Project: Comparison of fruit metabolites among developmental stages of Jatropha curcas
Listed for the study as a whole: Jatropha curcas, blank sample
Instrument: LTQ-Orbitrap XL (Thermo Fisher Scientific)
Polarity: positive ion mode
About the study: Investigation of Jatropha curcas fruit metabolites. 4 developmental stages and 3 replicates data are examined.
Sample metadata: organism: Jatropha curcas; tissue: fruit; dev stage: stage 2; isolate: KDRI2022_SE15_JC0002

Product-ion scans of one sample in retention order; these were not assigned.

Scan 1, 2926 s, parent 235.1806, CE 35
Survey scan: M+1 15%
{"data": [[86.049,100],[87.121,6],[166.062,1]]}

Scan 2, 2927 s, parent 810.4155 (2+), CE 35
{"data": [[308.246,4],[456.265,2],[538.299,4],[555.203,2],[626.325,3],[666.069,20],[666.880,7],[679.836,42],[680.536,51],[681.509,4],[722.354,11],[723.144,13],[727.658,5],[728.598,4],[736.304,78],[737.049,100],[738.047,9],[780.391,2],[788.062,21],[788.940,8],[793.204,8],[794.122,5],[801.221,2],[802.018,48],[994.429,5],[995.450,3],[1065.442,12],[1066.478,8],[1067.487,2],[1164.428,30],[1165.440,19],[1166.493,6],[1221.485,11],[1222.423,8],[1223.526,3],[1358.529,3]]}

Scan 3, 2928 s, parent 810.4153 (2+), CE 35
{"data": [[308.208,4],[439.239,3],[456.144,3],[538.257,3],[555.292,4],[609.197,2],[626.274,2],[666.100,22],[667.005,4],[671.425,2],[679.792,38],[680.405,35],[681.060,12],[722.664,19],[723.545,4],[727.778,5],[728.597,3],[736.455,100],[737.173,69],[788.056,23],[789.074,4],[792.871,5],[793.744,10],[801.366,5],[801.993,15],[994.409,6],[995.447,3],[1065.442,12],[1066.469,6],[1164.473,26],[1165.513,16],[1166.516,6],[1221.502,11],[1222.586,6],[1223.568,3],[1358.718,2]]}

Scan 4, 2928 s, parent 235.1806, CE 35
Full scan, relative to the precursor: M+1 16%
{"data": [[86.032,100],[87.071,6],[166.036,1]]}

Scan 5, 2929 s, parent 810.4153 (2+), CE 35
{"data": [[308.296,3],[364.305,1],[439.269,2],[456.293,2],[538.108,3],[665.771,8],[666.441,7],[680.092,56],[681.141,11],[682.251,2],[683.152,2],[722.381,7],[723.051,8],[728.133,3],[736.636,100],[737.466,13],[738.101,9],[787.851,9],[788.601,14],[792.759,2],[793.876,6],[794.965,2],[801.302,2],[801.970,30],[994.372,5],[995.466,2],[1065.473,8],[1066.417,4],[1164.448,20],[1165.502,14],[1166.391,3],[1167.538,2],[1221.466,8],[1222.473,4],[1223.377,3],[1224.535,2]]}

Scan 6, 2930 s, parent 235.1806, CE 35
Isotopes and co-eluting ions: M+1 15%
{"data": [[86.056,100],[87.043,6],[166.214,1]]}

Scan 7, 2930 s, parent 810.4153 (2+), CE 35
{"data": [[308.192,3],[439.157,2],[456.183,2],[555.282,2],[626.277,1],[666.123,10],[666.899,2],[671.246,1],[679.523,2],[680.198,56],[681.445,5],[722.631,13],[723.579,3],[727.688,4],[728.427,2],[736.564,100],[737.513,25],[738.533,1],[788.093,18],[789.079,3],[793.190,5],[794.011,3],[794.687,2],[801.840,25],[802.509,6],[994.398,4],[995.412,2],[1065.525,8],[1066.490,4],[1067.468,1],[1164.397,16],[1165.533,12],[1166.553,4],[1221.505,8],[1222.565,5],[1223.614,3]]}

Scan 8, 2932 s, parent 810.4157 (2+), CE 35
{"data": [[308.251,2],[421.277,1],[439.091,1],[456.143,3],[538.243,1],[626.339,1],[665.788,8],[666.555,9],[671.466,2],[679.812,27],[680.598,33],[722.580,13],[723.558,3],[728.132,4],[736.623,100],[737.585,18],[780.369,1],[788.063,16],[789.053,4],[792.792,3],[793.579,7],[801.294,1],[801.927,12],[994.381,4],[995.427,2],[1065.451,8],[1066.481,4],[1067.542,1],[1136.471,2],[1164.462,20],[1165.513,12],[1166.452,5],[1221.416,8],[1222.512,6],[1223.518,3],[1358.540,2]]}

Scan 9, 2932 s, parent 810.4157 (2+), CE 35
{"data": [[308.298,3],[439.319,1],[456.193,2],[538.187,2],[555.389,2],[626.264,2],[665.775,7],[666.548,8],[671.047,1],[679.807,29],[680.560,30],[681.534,3],[722.617,13],[723.601,3],[727.773,3],[728.692,2],[736.588,100],[737.574,18],[738.465,2],[788.065,13],[789.079,4],[793.099,5],[794.185,2],[801.812,26],[802.523,6],[994.420,4],[995.325,3],[1065.473,7],[1066.446,5],[1067.366,2],[1164.488,20],[1165.476,11],[1166.456,5],[1221.548,7],[1222.572,6],[1223.506,2]]}

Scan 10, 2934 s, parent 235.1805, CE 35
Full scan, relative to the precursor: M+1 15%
{"data": [[86.061,100],[87.075,6],[166.062,1]]}

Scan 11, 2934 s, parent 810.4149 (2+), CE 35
{"data": [[308.274,3],[439.306,2],[456.302,3],[538.249,3],[555.333,2],[665.869,11],[666.517,8],[680.113,78],[681.040,24],[722.649,20],[723.610,6],[727.584,3],[728.612,4],[736.356,91],[737.139,100],[787.804,18],[788.667,13],[789.656,2],[792.703,2],[793.531,9],[794.329,3],[801.766,36],[802.487,13],[994.401,6],[995.437,3],[1065.408,12],[1066.487,7],[1067.489,2],[1164.505,25],[1165.532,15],[1166.611,5],[1167.494,2],[1221.547,11],[1222.549,6],[1223.478,2],[1358.408,2]]}

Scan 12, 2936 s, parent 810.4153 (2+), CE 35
{"data": [[308.221,5],[439.208,3],[456.240,5],[538.346,3],[555.272,3],[626.310,2],[665.934,17],[666.626,11],[671.359,4],[680.065,92],[681.108,13],[722.626,22],[723.578,4],[727.698,6],[728.567,4],[736.397,100],[737.046,95],[738.014,7],[788.121,29],[789.119,6],[792.641,2],[793.534,11],[794.410,2],[801.433,8],[802.087,17],[994.315,7],[995.404,3],[1065.381,14],[1066.464,7],[1164.491,33],[1165.471,22],[1166.491,6],[1221.537,14],[1222.536,9],[1223.648,5],[1358.582,2]]}

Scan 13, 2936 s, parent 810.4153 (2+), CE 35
{"data": [[308.277,3],[439.212,1],[456.233,3],[538.310,2],[555.258,2],[665.936,9],[666.555,5],[667.474,1],[671.575,1],[679.881,31],[680.575,26],[681.580,4],[722.317,8],[722.972,6],[727.940,3],[736.610,100],[737.534,25],[738.606,2],[788.030,14],[789.081,4],[793.487,7],[794.531,2],[801.927,33],[994.437,3],[995.380,2],[1065.478,8],[1066.509,5],[1067.560,1],[1164.474,16],[1165.508,13],[1166.550,4],[1167.495,1],[1221.446,7],[1222.438,5],[1223.620,3],[1358.612,1]]}

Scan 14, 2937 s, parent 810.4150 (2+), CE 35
{"data": [[308.168,2],[439.162,1],[456.266,2],[538.316,1],[555.315,1],[626.306,1],[665.880,9],[666.535,8],[671.557,2],[680.123,45],[680.947,5],[681.588,4],[722.627,12],[723.589,3],[727.373,2],[728.141,3],[736.594,100],[737.585,16],[787.843,9],[788.602,8],[792.805,2],[793.634,7],[801.789,12],[994.390,4],[995.433,3],[1065.468,9],[1066.536,4],[1136.467,1],[1163.956,1],[1164.563,18],[1165.538,11],[1166.530,4],[1221.490,7],[1222.538,5],[1223.502,2],[1358.607,2]]}

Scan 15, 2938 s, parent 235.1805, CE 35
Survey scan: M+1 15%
{"data": [[86.074,100],[87.060,6]]}

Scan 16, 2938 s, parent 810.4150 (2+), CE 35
{"data": [[308.180,3],[421.222,2],[456.219,3],[538.252,3],[555.367,2],[626.266,3],[665.856,8],[666.612,11],[671.361,2],[679.862,39],[680.597,47],[681.643,5],[722.628,18],[723.794,6],[727.790,6],[728.518,2],[736.363,92],[737.139,100],[787.899,17],[788.669,12],[793.270,8],[794.202,5],[801.761,37],[802.569,8],[994.428,5],[995.434,3],[1065.486,12],[1066.484,7],[1067.434,2],[1164.457,30],[1165.486,16],[1166.414,6],[1221.498,11],[1222.580,8],[1223.616,3],[1358.606,2]]}

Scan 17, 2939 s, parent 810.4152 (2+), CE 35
{"data": [[308.209,2],[439.197,1],[456.155,2],[538.303,1],[555.335,1],[626.288,1],[666.082,12],[667.093,2],[671.431,1],[680.074,40],[681.001,11],[722.743,12],[727.648,3],[728.561,2],[736.065,6],[736.759,100],[738.127,4],[780.390,1],[788.038,13],[788.853,3],[793.149,5],[794.105,3],[801.310,4],[802.099,9],[994.430,4],[995.440,3],[1065.470,7],[1066.429,5],[1136.577,1],[1164.495,16],[1165.534,11],[1166.533,3],[1221.488,7],[1222.567,5],[1223.560,2],[1358.553,1]]}

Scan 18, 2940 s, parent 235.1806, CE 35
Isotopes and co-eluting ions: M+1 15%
{"data": [[86.069,100],[87.147,5]]}

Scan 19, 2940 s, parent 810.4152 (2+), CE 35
{"data": [[308.242,3],[439.183,2],[456.167,2],[538.296,2],[555.225,2],[609.411,1],[626.148,1],[666.062,12],[667.012,3],[680.051,46],[681.044,13],[682.049,2],[722.620,13],[723.515,4],[727.816,3],[736.605,100],[737.643,21],[788.152,16],[789.060,4],[792.572,1],[793.477,7],[794.732,2],[801.372,4],[802.023,28],[994.350,4],[995.586,2],[1065.441,9],[1066.451,5],[1067.562,1],[1164.465,17],[1165.441,11],[1166.495,4],[1221.512,7],[1222.500,3],[1223.490,2],[1358.512,2]]}

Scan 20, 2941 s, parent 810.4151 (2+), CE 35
{"data": [[308.156,3],[439.117,2],[456.248,4],[538.275,3],[555.302,3],[665.838,12],[666.531,14],[667.454,2],[671.359,3],[680.063,73],[681.084,16],[722.367,12],[723.169,13],[727.740,6],[736.286,87],[737.038,100],[738.020,6],[787.815,14],[788.537,12],[789.267,4],[793.142,10],[794.160,6],[801.813,20],[802.623,3],[994.411,6],[995.377,3],[1065.457,14],[1066.461,8],[1067.569,3],[1164.473,27],[1165.466,18],[1166.573,8],[1221.532,13],[1222.526,9],[1223.510,4],[1358.531,3]]}

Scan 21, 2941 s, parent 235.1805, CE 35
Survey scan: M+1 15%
{"data": [[86.043,100],[87.061,6]]}

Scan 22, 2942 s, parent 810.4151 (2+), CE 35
{"data": [[308.293,4],[456.252,4],[538.262,2],[555.267,2],[626.346,3],[666.054,16],[667.038,4],[670.931,2],[680.094,81],[681.027,20],[681.930,2],[722.607,24],[723.571,4],[727.863,5],[728.515,4],[736.297,91],[737.020,100],[737.874,10],[738.595,3],[787.818,15],[788.605,18],[793.287,12],[794.071,5],[801.839,45],[802.562,7],[994.358,8],[995.651,4],[1065.417,12],[1066.589,8],[1164.434,34],[1165.459,20],[1166.551,9],[1221.467,14],[1222.687,9],[1223.645,3],[1359.565,2]]}

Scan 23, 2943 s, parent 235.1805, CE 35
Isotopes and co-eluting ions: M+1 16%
{"data": [[86.058,100],[87.107,6],[166.161,1]]}

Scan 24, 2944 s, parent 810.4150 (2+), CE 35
{"data": [[308.145,4],[439.322,3],[456.222,5],[538.291,4],[665.801,10],[666.593,15],[680.078,77],[680.892,13],[681.557,8],[722.596,20],[723.480,6],[727.756,6],[728.504,3],[736.314,100],[737.088,92],[738.006,8],[780.364,3],[788.171,30],[789.106,4],[793.187,9],[794.003,6],[795.091,2],[801.821,40],[802.505,9],[994.455,6],[995.505,3],[1065.387,13],[1066.471,8],[1067.544,2],[1163.899,4],[1164.506,25],[1165.519,18],[1166.621,7],[1167.464,2],[1221.521,15],[1222.495,8]]}

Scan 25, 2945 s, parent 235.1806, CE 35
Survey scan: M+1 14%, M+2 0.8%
{"data": [[86.011,100],[87.063,6]]}

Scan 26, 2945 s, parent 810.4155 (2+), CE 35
{"data": [[308.159,2],[439.125,2],[456.270,2],[538.223,2],[626.430,2],[666.053,14],[667.019,2],[672.156,1],[680.013,49],[681.068,13],[722.655,12],[723.580,4],[727.695,3],[728.553,3],[736.593,100],[737.541,16],[738.523,2],[780.341,1],[787.884,7],[788.652,10],[793.265,8],[794.133,3],[801.234,1],[801.979,29],[994.394,4],[995.492,3],[1065.466,8],[1066.534,5],[1164.413,16],[1165.516,11],[1166.508,4],[1167.491,1],[1221.523,6],[1222.548,4],[1223.570,2],[1359.534,1]]}

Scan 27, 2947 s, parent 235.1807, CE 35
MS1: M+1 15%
{"data": [[86.052,100],[87.136,6]]}

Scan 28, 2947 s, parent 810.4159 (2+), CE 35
{"data": [[308.254,4],[439.268,2],[456.298,3],[538.280,4],[626.361,2],[666.068,20],[666.969,6],[671.388,3],[680.062,80],[681.067,21],[682.105,2],[722.672,19],[723.695,5],[727.683,5],[728.472,4],[736.399,100],[737.073,94],[738.016,9],[780.158,3],[788.076,20],[788.895,6],[792.822,2],[793.534,9],[801.931,52],[803.065,3],[994.408,6],[995.390,7],[1065.518,18],[1066.533,8],[1164.463,26],[1165.537,20],[1166.673,6],[1221.467,12],[1222.609,9],[1223.661,3],[1358.822,3]]}

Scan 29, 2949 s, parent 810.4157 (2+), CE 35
{"data": [[308.194,5],[439.101,3],[456.234,3],[538.311,2],[666.091,22],[667.006,4],[671.640,4],[680.071,74],[681.048,16],[722.665,19],[723.736,3],[727.756,4],[728.625,2],[736.401,100],[737.033,92],[738.048,8],[780.115,2],[788.092,26],[788.886,4],[793.177,10],[794.118,6],[801.733,20],[802.553,4],[994.384,6],[995.467,4],[1064.875,2],[1065.489,11],[1066.466,7],[1067.622,3],[1164.469,30],[1165.466,19],[1166.459,7],[1221.465,13],[1222.481,8],[1223.581,4],[1358.561,2]]}

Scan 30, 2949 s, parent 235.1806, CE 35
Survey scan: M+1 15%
{"data": [[86.036,100],[86.997,7],[166.179,1]]}

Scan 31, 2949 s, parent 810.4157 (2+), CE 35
{"data": [[308.215,3],[421.307,1],[439.135,2],[456.202,2],[538.218,3],[555.331,1],[626.352,1],[666.327,14],[671.664,2],[680.063,54],[681.037,12],[722.587,14],[723.489,4],[727.612,3],[728.587,2],[736.596,100],[737.564,24],[788.151,17],[789.153,4],[792.860,2],[793.477,3],[794.078,3],[801.405,5],[802.043,27],[803.037,2],[994.415,4],[995.421,4],[1065.511,10],[1066.452,4],[1067.367,2],[1164.487,20],[1165.521,13],[1166.511,4],[1221.515,8],[1222.606,5],[1223.548,2]]}

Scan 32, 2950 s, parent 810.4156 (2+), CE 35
{"data": [[308.173,6],[421.299,3],[456.318,5],[538.293,3],[555.223,3],[665.777,10],[666.520,16],[671.112,2],[680.087,88],[680.914,14],[681.527,6],[722.605,22],[723.622,6],[727.668,7],[728.415,4],[736.321,99],[737.093,100],[738.009,7],[780.112,3],[787.794,14],[788.608,19],[793.006,9],[793.875,8],[794.610,3],[801.807,24],[994.380,7],[995.348,4],[1065.405,15],[1066.518,9],[1164.438,29],[1165.511,23],[1166.573,7],[1221.550,17],[1222.548,8],[1223.508,3],[1358.599,3]]}

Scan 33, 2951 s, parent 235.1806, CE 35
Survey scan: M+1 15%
{"data": [[86.057,100],[87.116,6],[166.047,1]]}

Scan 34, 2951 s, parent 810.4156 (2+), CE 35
{"data": [[308.217,3],[421.325,1],[456.203,3],[538.439,2],[555.219,2],[626.358,1],[666.145,13],[667.457,1],[679.846,24],[680.504,28],[681.537,4],[722.336,7],[723.157,8],[727.889,4],[736.667,100],[737.664,15],[738.402,2],[780.120,2],[788.114,13],[789.098,4],[793.018,4],[793.815,5],[794.664,1],[801.952,34],[803.014,1],[994.462,5],[995.440,2],[1065.491,7],[1066.456,4],[1067.484,2],[1164.458,18],[1165.492,12],[1166.440,4],[1221.561,7],[1222.540,5],[1223.704,2]]}

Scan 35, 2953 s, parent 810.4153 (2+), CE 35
{"data": [[308.183,5],[439.268,3],[456.203,3],[538.233,3],[555.229,2],[626.314,3],[665.893,13],[666.543,13],[680.134,84],[681.158,16],[722.647,20],[723.697,5],[727.713,4],[728.403,3],[736.373,91],[737.137,100],[787.883,12],[788.591,14],[789.575,3],[793.161,7],[794.158,7],[801.360,7],[802.068,41],[994.394,5],[995.498,4],[1065.419,15],[1066.442,8],[1067.461,3],[1164.490,31],[1165.522,17],[1166.545,5],[1167.510,2],[1221.523,11],[1222.501,9],[1223.435,4],[1358.558,4]]}

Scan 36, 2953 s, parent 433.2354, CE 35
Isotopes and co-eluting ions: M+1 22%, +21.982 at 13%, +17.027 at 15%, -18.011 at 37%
{"data": [[155.112,2],[261.250,31],[279.283,1],[313.092,2],[317.392,6],[335.270,62],[337.226,1],[367.167,2],[397.218,3],[415.146,100]]}

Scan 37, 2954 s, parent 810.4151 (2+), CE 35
{"data": [[308.156,4],[439.419,2],[456.199,3],[538.212,3],[665.884,13],[666.602,15],[671.415,3],[680.108,87],[681.132,15],[722.346,13],[723.073,15],[727.624,5],[728.428,3],[736.384,100],[737.066,94],[738.026,7],[780.503,2],[788.090,25],[789.035,6],[793.227,9],[794.079,7],[801.354,7],[801.981,21],[994.393,7],[995.531,2],[1065.401,12],[1066.419,8],[1164.469,30],[1165.514,20],[1166.529,8],[1167.551,2],[1221.566,12],[1222.605,9],[1223.739,2],[1358.595,3],[1359.654,2]]}

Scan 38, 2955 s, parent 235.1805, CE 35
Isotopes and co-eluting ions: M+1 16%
{"data": [[86.067,100],[87.004,7]]}

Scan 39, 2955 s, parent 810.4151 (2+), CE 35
{"data": [[308.200,4],[439.232,2],[456.228,4],[555.272,3],[626.251,3],[665.921,13],[666.600,11],[679.815,42],[680.592,38],[681.471,4],[682.157,3],[722.372,11],[723.124,11],[727.777,7],[728.465,2],[736.358,96],[737.159,100],[787.838,14],[788.545,18],[789.596,3],[793.310,8],[794.090,5],[801.332,6],[801.953,42],[994.397,7],[995.501,3],[1065.420,14],[1066.478,7],[1067.473,3],[1164.565,30],[1165.540,17],[1166.526,7],[1221.552,12],[1222.657,9],[1223.693,3],[1358.510,2]]}

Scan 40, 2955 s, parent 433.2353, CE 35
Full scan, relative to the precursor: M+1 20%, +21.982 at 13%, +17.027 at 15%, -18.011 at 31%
{"data": [[154.949,2],[163.050,1],[173.149,2],[243.233,10],[261.250,30],[313.129,2],[317.326,5],[335.295,52],[359.089,1],[367.168,2],[397.121,2],[415.103,100],[415.895,2]]}
